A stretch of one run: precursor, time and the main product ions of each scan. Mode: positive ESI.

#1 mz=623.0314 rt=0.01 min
331.9447 (109), 393.9646 (189), 413.9703 (136), 415.9669 (103), 455.9829 (140), 475.9905 (203), 477.9858 (346), 540.0039 (837), 558.0147 (296), 623.0314 (999)

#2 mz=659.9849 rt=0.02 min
325.2016 (126), 327.2164 (122), 339.1865 (224), 341.1996 (999), 342.2058 (271), 343.2168 (213), 355.1820 (101), 356.1834 (118), 357.1976 (83), 385.8695 (77)

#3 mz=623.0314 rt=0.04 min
331.9445 (101), 393.9644 (186), 413.9713 (120), 415.9677 (126), 455.9832 (171), 475.9896 (197), 477.9855 (342), 540.0040 (891), 558.0153 (294), 623.0317 (999)

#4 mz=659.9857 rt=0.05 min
339.1840 (273), 340.1860 (155), 341.1989 (999), 342.2030 (287), 343.2163 (188), 344.2192 (94), 345.2321 (86), 355.1829 (112), 356.1781 (74), 622.0154 (82)

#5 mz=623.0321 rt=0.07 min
331.9454 (109), 393.9644 (190), 413.9716 (127), 415.9660 (103), 455.9838 (163), 475.9905 (188), 477.9861 (322), 540.0043 (854), 558.0150 (280), 623.0317 (999)

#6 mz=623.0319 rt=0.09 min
393.9646 (195), 413.9713 (117), 415.9685 (109), 455.9823 (154), 475.9901 (187), 477.9862 (339), 540.0041 (858), 541.0062 (100), 558.0156 (280), 623.0321 (999)

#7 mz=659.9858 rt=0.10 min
82.9937 (58), 327.2178 (63), 339.1827 (204), 340.1880 (170), 341.1996 (999), 342.2042 (214), 343.2106 (75), 345.2294 (122), 355.1815 (108), 357.1961 (122)

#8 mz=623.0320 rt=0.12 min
331.9442 (104), 393.9644 (218), 413.9704 (123), 415.9665 (115), 455.9835 (168), 475.9899 (195), 477.9856 (322), 540.0040 (835), 558.0148 (286), 623.0314 (999)

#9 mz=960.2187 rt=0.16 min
339.1845 (741), 340.1882 (131), 341.2000 (615), 342.2051 (127), 343.2147 (63), 357.1968 (65), 644.0093 (999), 645.0172 (181)

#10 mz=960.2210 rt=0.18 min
339.1844 (831), 340.1880 (188), 341.2010 (456), 342.2027 (186), 343.2166 (47), 357.1921 (75), 644.0102 (999), 645.0129 (185)

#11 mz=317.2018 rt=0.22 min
162.9743 (267), 182.9446 (540), 183.9466 (213), 190.9697 (371), 192.9712 (231), 200.9568 (633), 218.9685 (999), 219.9693 (419), 220.9666 (266), 228.9889 (237)

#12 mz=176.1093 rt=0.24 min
71.0193 (135), 75.0147 (101), 85.0003 (999), 88.9960 (60), 114.0668 (260), 117.0298 (259), 127.0407 (66), 128.0830 (151), 174.0936 (993), 176.1095 (838)

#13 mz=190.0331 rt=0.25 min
130.9540 (397), 132.0795 (157), 145.9543 (149), 163.9684 (293), 165.9826 (456), 181.9819 (188), 183.9956 (305), 185.9897 (160), 188.1098 (226), 190.0331 (999)

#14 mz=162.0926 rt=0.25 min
60.0494 (15), 60.9973 (18), 70.9821 (22), 84.9996 (26), 102.0651 (208), 103.0125 (37), 103.0681 (15), 130.0630 (25), 160.0786 (28), 162.0924 (999)

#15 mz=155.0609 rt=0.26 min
95.0335 (198), 109.0508 (999), 110.0583 (609), 111.0641 (97), 137.0486 (111), 155.0609 (425)

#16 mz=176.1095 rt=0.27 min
71.0191 (134), 75.0139 (118), 84.0520 (81), 85.0001 (881), 114.0668 (299), 117.0304 (238), 128.0842 (228), 142.0648 (110), 174.0935 (957), 176.1090 (999)

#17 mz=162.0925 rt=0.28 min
58.0329 (18), 60.0490 (14), 60.9986 (17), 70.9826 (22), 85.0001 (21), 102.0652 (204), 103.0131 (35), 130.0618 (14), 160.0766 (54), 162.0929 (999)

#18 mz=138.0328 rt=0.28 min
78.0044 (214), 79.0120 (95), 92.0220 (400), 93.0296 (182), 94.0379 (572), 95.0419 (55), 96.0175 (139), 110.0347 (137), 119.0109 (44), 138.0325 (999)

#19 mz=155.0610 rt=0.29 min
68.0184 (34), 95.0336 (200), 109.0507 (999), 110.0582 (599), 111.0648 (86), 137.0486 (99), 155.0609 (429)

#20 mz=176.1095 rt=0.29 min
71.0181 (128), 75.0140 (160), 84.9999 (999), 114.0661 (170), 117.0300 (264), 128.0833 (201), 142.0641 (93), 161.0266 (101), 174.0932 (937), 176.1102 (708)

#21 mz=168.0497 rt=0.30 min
84.9303 (470), 93.0434 (69), 106.0382 (97), 109.0529 (85), 120.0577 (110), 121.0653 (618), 122.0626 (81), 148.0521 (78), 166.0641 (155), 168.0493 (999)

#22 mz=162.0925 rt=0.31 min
100.0484 (50), 102.0654 (258), 103.0115 (48), 103.0324 (42), 115.0288 (68), 117.0438 (103), 143.0511 (162), 144.0592 (429), 160.0775 (40), 162.0927 (999)

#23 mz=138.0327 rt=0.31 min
65.0080 (26), 78.0047 (176), 79.0115 (91), 92.0227 (273), 93.0287 (194), 94.0377 (504), 95.0416 (44), 96.0173 (106), 110.0346 (96), 138.0327 (999)

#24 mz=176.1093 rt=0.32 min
84.9997 (533), 92.8720 (124), 114.0679 (155), 128.0834 (173), 130.0424 (182), 131.0458 (136), 133.0294 (111), 144.0586 (259), 174.0936 (999), 176.1097 (498)

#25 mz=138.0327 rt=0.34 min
78.0046 (173), 79.0116 (95), 92.0223 (399), 93.0290 (211), 94.0378 (538), 95.0425 (54), 96.0165 (94), 110.0349 (136), 125.0226 (39), 138.0327 (999)

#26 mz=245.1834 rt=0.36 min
84.0159 (200), 114.1031 (757), 137.0481 (282), 150.0574 (215), 156.1257 (294), 168.1195 (647), 184.0661 (226), 186.0822 (999), 210.1444 (343), 230.0732 (312)

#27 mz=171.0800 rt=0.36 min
84.9312 (65), 90.8757 (216), 108.8892 (91), 117.0309 (100), 128.0382 (70), 130.0443 (80), 143.0515 (123), 144.0601 (999), 145.0440 (85), 145.0716 (70)

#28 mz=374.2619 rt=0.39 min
58.0322 (531), 100.9447 (579), 131.0588 (595), 147.0901 (424), 173.0790 (507), 247.9168 (567), 297.9796 (539), 330.2358 (408), 348.2472 (999), 374.2604 (967)

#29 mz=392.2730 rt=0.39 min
79.0249 (106), 93.0413 (84), 119.0605 (141), 133.0830 (84), 147.0993 (95), 149.0817 (88), 151.0548 (122), 390.1880 (125), 390.2659 (137), 392.2701 (999)

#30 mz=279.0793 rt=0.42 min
92.0223 (278), 108.0189 (616), 122.0471 (83), 124.0632 (999), 125.0666 (65), 155.9909 (481), 186.0156 (394), 204.0267 (521), 213.0982 (179), 279.0793 (144)

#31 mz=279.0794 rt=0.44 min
92.0220 (343), 108.0190 (636), 122.0475 (87), 124.0632 (999), 125.0663 (69), 155.9908 (417), 186.0146 (321), 204.0273 (507), 213.0979 (195), 279.0791 (99)

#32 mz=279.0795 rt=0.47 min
92.0222 (307), 108.0189 (566), 122.0467 (90), 124.0632 (999), 125.0654 (59), 155.9908 (396), 186.0144 (284), 204.0270 (430), 213.0983 (192), 279.0788 (104)

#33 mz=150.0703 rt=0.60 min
77.0087 (151), 79.0259 (296), 80.9631 (35), 95.0221 (45), 102.0653 (41), 103.0290 (493), 104.0307 (69), 105.0190 (69), 105.0447 (999), 106.0465 (143)

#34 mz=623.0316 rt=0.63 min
331.9454 (101), 393.9648 (208), 413.9715 (130), 415.9672 (118), 455.9826 (179), 475.9907 (201), 477.9863 (336), 540.0040 (879), 558.0150 (278), 623.0319 (999)

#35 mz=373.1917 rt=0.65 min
58.9299 (103), 147.0976 (126), 159.0968 (100), 247.9194 (110), 337.1726 (102), 355.1823 (618), 355.9447 (147), 356.1820 (179), 371.1801 (107), 373.1906 (999)

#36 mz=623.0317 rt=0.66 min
331.9438 (87), 393.9651 (183), 413.9719 (104), 415.9663 (112), 455.9833 (166), 475.9900 (180), 477.9862 (328), 540.0043 (841), 558.0159 (257), 623.0318 (999)

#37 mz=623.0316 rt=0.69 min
331.9443 (104), 393.9633 (200), 413.9710 (126), 415.9665 (124), 455.9841 (173), 475.9901 (211), 477.9857 (339), 540.0049 (872), 558.0153 (305), 623.0322 (999)

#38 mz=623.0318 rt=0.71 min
393.9647 (195), 413.9714 (116), 415.9669 (103), 455.9833 (175), 475.9911 (176), 477.9857 (330), 540.0037 (823), 541.0053 (98), 558.0158 (279), 623.0318 (999)

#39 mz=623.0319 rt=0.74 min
331.9447 (109), 393.9640 (207), 413.9715 (125), 415.9669 (125), 455.9832 (170), 475.9903 (190), 477.9862 (308), 540.0044 (875), 558.0164 (296), 623.0318 (999)

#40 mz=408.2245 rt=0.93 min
91.0274 (38), 119.0616 (35), 131.0631 (52), 133.0803 (52), 159.0962 (44), 354.2348 (109), 390.2129 (999), 391.2160 (194), 392.2102 (340), 393.2096 (52)

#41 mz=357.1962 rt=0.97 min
95.0575 (60), 121.0771 (54), 131.0630 (68), 145.0814 (48), 162.8992 (44), 197.1134 (46), 315.1528 (74), 329.2066 (46), 355.1801 (160), 357.1950 (999)

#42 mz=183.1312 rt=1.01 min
72.0507 (999), 73.0530 (61), 84.9308 (131), 96.9126 (50), 97.9419 (156), 105.0426 (59), 113.9401 (109), 141.0020 (80), 141.9362 (84), 176.9599 (70)

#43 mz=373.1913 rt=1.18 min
93.0432 (102), 100.9446 (95), 121.0777 (144), 145.0788 (83), 229.9074 (81), 245.9231 (112), 247.9211 (167), 355.1789 (117), 371.1763 (315), 373.1910 (999)

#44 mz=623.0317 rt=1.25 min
331.9441 (120), 393.9646 (213), 413.9717 (129), 415.9672 (125), 455.9829 (174), 475.9901 (197), 477.9855 (341), 540.0037 (914), 558.0147 (301), 623.0321 (999)

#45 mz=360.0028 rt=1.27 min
145.0803 (452), 171.0985 (508), 187.1316 (272), 197.1147 (434), 217.0312 (282), 253.1779 (275), 299.1502 (267), 301.1284 (675), 357.1939 (999), 358.1956 (616)

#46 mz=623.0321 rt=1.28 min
393.9641 (202), 413.9708 (110), 415.9670 (118), 455.9829 (169), 475.9898 (199), 477.9853 (339), 540.0037 (830), 541.0072 (88), 558.0148 (292), 623.0309 (999)

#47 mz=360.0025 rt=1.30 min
145.0812 (206), 147.0936 (271), 159.0941 (384), 161.0048 (178), 175.0564 (247), 246.9766 (186), 301.1279 (226), 302.1325 (224), 357.1942 (999), 358.1906 (414)

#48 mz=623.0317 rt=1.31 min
393.9640 (195), 413.9709 (114), 415.9661 (119), 455.9827 (173), 475.9896 (175), 477.9850 (315), 540.0043 (846), 541.0052 (99), 558.0148 (275), 623.0312 (999)

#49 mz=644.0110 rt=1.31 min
325.2023 (329), 326.2050 (84), 327.2174 (509), 328.2258 (165), 339.1881 (102), 341.1976 (185), 518.0054 (84), 602.0217 (323), 603.0323 (96), 644.0123 (999)

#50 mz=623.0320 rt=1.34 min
393.9643 (186), 413.9704 (123), 415.9680 (111), 455.9826 (159), 475.9897 (194), 477.9856 (340), 540.0042 (859), 541.0082 (103), 558.0151 (251), 623.0316 (999)

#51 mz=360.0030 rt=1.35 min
93.0412 (394), 135.0574 (285), 191.0928 (293), 197.1139 (427), 250.9322 (309), 281.1804 (315), 299.1551 (309), 331.1785 (287), 357.1962 (999), 358.1949 (703)

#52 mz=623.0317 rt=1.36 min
331.9454 (107), 393.9646 (218), 413.9714 (128), 415.9668 (135), 455.9830 (207), 475.9893 (214), 477.9863 (343), 540.0041 (902), 558.0154 (291), 623.0317 (999)

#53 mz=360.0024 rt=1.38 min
145.0821 (250), 159.1005 (276), 175.0939 (360), 183.0653 (311), 186.1118 (265), 201.1075 (297), 299.1848 (262), 313.1969 (253), 357.1944 (878), 358.1963 (999)

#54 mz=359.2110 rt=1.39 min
119.0601 (24), 149.0753 (16), 161.0754 (25), 161.1163 (19), 169.0827 (16), 173.1192 (22), 187.0551 (17), 197.1185 (24), 357.1928 (128), 359.2108 (999)

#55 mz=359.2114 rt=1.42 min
77.0089 (21), 105.0454 (34), 119.0609 (21), 135.0561 (18), 145.0793 (25), 155.0670 (16), 163.0547 (17), 173.1113 (18), 357.1957 (128), 359.2114 (999)

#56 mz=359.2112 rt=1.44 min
121.0774 (42), 129.0475 (62), 131.0627 (51), 135.0601 (49), 171.0950 (43), 187.0941 (45), 253.1825 (39), 344.2528 (38), 357.1946 (282), 359.2106 (999)

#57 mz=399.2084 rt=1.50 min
115.9349 (81), 133.9477 (71), 137.0728 (32), 149.9627 (22), 247.9168 (32), 339.1849 (173), 340.1880 (44), 341.1997 (44), 357.1919 (32), 399.2078 (999)

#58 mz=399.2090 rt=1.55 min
81.0377 (36), 115.9349 (147), 130.9808 (45), 133.9472 (127), 159.0977 (35), 339.1858 (245), 340.1900 (58), 341.1724 (42), 341.2028 (82), 399.2073 (999)

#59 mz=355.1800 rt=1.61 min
123.0566 (60), 125.0372 (68), 145.0783 (56), 187.1311 (54), 250.9328 (62), 295.1443 (53), 337.1688 (119), 338.1806 (68), 353.1640 (69), 355.1805 (999)

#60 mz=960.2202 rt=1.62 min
339.1848 (507), 340.1917 (120), 341.1992 (511), 342.2026 (72), 343.2087 (77), 344.2212 (37), 357.1967 (120), 370.1616 (39), 644.0110 (999), 645.0210 (94)

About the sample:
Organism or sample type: Lobophytum sp.
Mass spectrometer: maXis
Study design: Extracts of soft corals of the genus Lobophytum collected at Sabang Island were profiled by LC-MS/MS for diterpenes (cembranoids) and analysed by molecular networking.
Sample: material: soft coral extract
Study: Soft Coral Lobophytum in Sabang Island 2020
Tags: Soft Coral, Diterpene, Cembranoids
